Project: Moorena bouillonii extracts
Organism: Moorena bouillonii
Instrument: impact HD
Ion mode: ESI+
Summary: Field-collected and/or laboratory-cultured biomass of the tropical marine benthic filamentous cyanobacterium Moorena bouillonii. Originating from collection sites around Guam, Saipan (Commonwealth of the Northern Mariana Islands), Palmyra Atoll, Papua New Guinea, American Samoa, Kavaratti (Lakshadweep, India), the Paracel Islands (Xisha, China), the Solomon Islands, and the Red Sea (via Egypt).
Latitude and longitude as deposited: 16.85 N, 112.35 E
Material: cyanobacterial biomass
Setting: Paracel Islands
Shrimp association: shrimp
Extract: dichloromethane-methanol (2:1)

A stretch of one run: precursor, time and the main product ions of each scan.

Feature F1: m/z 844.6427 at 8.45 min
Peak      mass      intensity
=============================
1         844.643   100
2         248.112   7
3         602.380   5
4         224.148   4
5         362.186   3
6         210.133   3
7         604.458   3
8         603.378   2
9         842.628   2
10        489.296   2
11        262.126   2
12        731.560   2
13        590.438   1
14        463.334   1
15        605.461   1
16        312.169   1
17        703.529   1
18        732.566   1

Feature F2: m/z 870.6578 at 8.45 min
Peak      mass      intensity
=============================
1         870.659   100
2         262.127   4
3         489.290   4
4         630.471   3
5         602.380   3
6         362.185   2
7         376.202   2
8         248.112   2
9         224.147   2
10        352.163   2
11        603.375   2
12        868.633   1
13        616.389   1
14        743.568   1
15        375.284   1
16        210.132   1
17        474.296   1
18        616.452   1

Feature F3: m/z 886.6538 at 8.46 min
Peak      mass      intensity
=============================
1         419.246   100
2         618.372   62
3         886.656   61
4         562.344   43
5         620.385   34
6         546.348   31
7         420.248   29
8         519.342   22
9         292.141   20
10        293.145   19
11        563.346   16
12        590.346   16
13        576.321   14
14        292.178   14
15        604.359   13
16        206.133   13
17        591.262   13
18        325.136   11

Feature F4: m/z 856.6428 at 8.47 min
Peak      mass      intensity
=============================
1         856.643   100
2         248.111   6
3         602.378   6
4         489.291   4
5         362.187   4
6         366.182   3
7         479.268   3
8         616.454   3
9         239.075   2
10        603.380   2
11        743.561   2
12        224.150   2
13        715.525   1
14        475.335   1
15        363.189   1
16        246.134   1
17        480.273   1
18        502.383   1

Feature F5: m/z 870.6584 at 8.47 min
Peak      mass      intensity
=============================
1         870.658   100
2         248.112   4
3         489.292   4
4         602.375   3
5         262.128   2
6         616.391   2
7         630.468   2
8         224.148   2
9         362.188   2
10        376.204   1
11        868.644   1
12        743.562   1
13        210.130   1
14        616.439   1
15        375.280   1
16        377.237   1
17        239.079   1
18        225.150   1

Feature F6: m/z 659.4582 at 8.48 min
Peak      mass      intensity
=============================
1         659.458   100
2         495.262   55
3         551.327   39
4         439.199   22
5         607.390   19
6         496.265   12
7         657.439   10
8         601.513   8
9         383.129   8
10        599.500   7
11        552.325   6
12        135.092   4
13        210.131   3
14        440.202   3
15        657.502   3
16        656.598   3
17        123.014   3
18        81.039    3

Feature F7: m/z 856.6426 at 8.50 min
Peak      mass      intensity
=============================
1         856.642   100
2         602.378   6
3         248.111   5
4         616.455   3
5         362.185   3
6         366.181   3
7         489.292   3
8         479.268   2
9         603.380   2
10        224.148   2
11        715.528   1
12        475.336   1
13        743.558   1
14        249.116   1
15        490.295   1
16        239.074   1
17        363.191   1
18        602.441   1

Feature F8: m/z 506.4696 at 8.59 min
Peak      mass      intensity
=============================
1         506.470   100
2         434.370   11
3         435.376   6
4         322.242   4
5         209.063   3
6         235.114   2
7         437.189   2
8         364.289   2
9         221.102   1
10        237.092   1
11        249.097   1

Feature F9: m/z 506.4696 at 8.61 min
Peak      mass      intensity
=============================
1         506.469   100
2         434.373   11
3         435.374   6
4         197.059   3
5         223.080   2
6         177.068   2
7         503.325   2
8         503.401   2
9         503.249   1
10        277.127   1
11        504.417   1
12        134.070   1

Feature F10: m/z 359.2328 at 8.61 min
Peak      mass      intensity
=============================
1         359.232   100
2         357.049   5

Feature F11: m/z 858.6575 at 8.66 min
Peak      mass      intensity
=============================
1         858.657   100
2         856.643   78
3         262.129   8
4         248.113   6
5         489.292   5
6         602.378   5
7         616.405   4
8         362.185   3
9         210.130   3
10        731.557   3
11        376.205   3
12        618.469   2
13        618.370   2
14        490.300   2
15        504.402   2
16        263.130   2
17        479.271   2
18        732.556   2

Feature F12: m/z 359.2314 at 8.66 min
Peak      mass      intensity
=============================
1         359.233   100
2         95.058    5
